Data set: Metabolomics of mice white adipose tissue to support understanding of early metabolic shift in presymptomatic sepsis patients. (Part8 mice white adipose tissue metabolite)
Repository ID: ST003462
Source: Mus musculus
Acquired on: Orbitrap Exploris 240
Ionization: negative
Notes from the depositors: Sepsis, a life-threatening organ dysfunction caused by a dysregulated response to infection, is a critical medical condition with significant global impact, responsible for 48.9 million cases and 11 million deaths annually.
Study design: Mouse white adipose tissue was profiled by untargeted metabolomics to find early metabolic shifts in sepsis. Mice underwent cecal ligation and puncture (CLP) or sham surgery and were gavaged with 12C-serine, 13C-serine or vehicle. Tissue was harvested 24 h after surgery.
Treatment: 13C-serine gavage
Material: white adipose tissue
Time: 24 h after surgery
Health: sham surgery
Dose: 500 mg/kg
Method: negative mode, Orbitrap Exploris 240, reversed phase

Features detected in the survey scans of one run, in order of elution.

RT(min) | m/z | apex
1.02 | 102.989 | 3.5e4
1.02 | 308.826 | 3.5e4
1.02 | 149.937 | 3.3e4
1.02 | 110.943 | 3.3e4
1.02 | 192.890 | 3.2e4
1.02 | 306.829 | 3.1e4
1.03 | 134.875 | 1.8e5
1.03 | 180.862 | 9.9e4
1.03 | 178.865 | 7.9e4
1.03 | 138.871 | 4.9e4
1.03 | 182.860 | 4.7e4
1.04 | 172.830 | 1.8e5
1.07 | 98.907 | 1.1e5
1.07 | 226.966 | 9.4e4
1.08 | 242.944 | 1.5e5
1.08 | 258.916 | 1.4e5
1.08 | 192.929 | 6.6e4
1.08 | 310.931 | 6.5e4
1.09 | 564.833 | 1.0e5
1.09 | 281.004 | 8.0e4
1.09 | 328.880 | 4.9e4
1.09 | 344.854 | 3.6e4
1.09 | 161.045 | 3.3e4
1.09 | 426.837 | 3.2e4
1.09 | 299.919 | 3.1e4
1.10 | 258.039 | 4.5e4
1.12 | 136.910 | 1.7e5
1.14 | 203.074 | 1.8e5
1.14 | 191.995 | 1.7e5
1.14 | 203.087 | 1.7e5
1.14 | 125.007 | 7.5e4
1.15 | 269.938 | 1.6e5
1.15 | 159.860 | 9.8e4
1.16 | 201.071 | 1.9e5
1.16 | 243.755 | 1.5e5
1.16 | 222.811 | 1.4e5
1.16 | 178.815 | 1.2e5
1.17 | 91.004 | 6.6e4
1.18 | 211.831 | 1.7e5
1.18 | 167.841 | 8.0e4
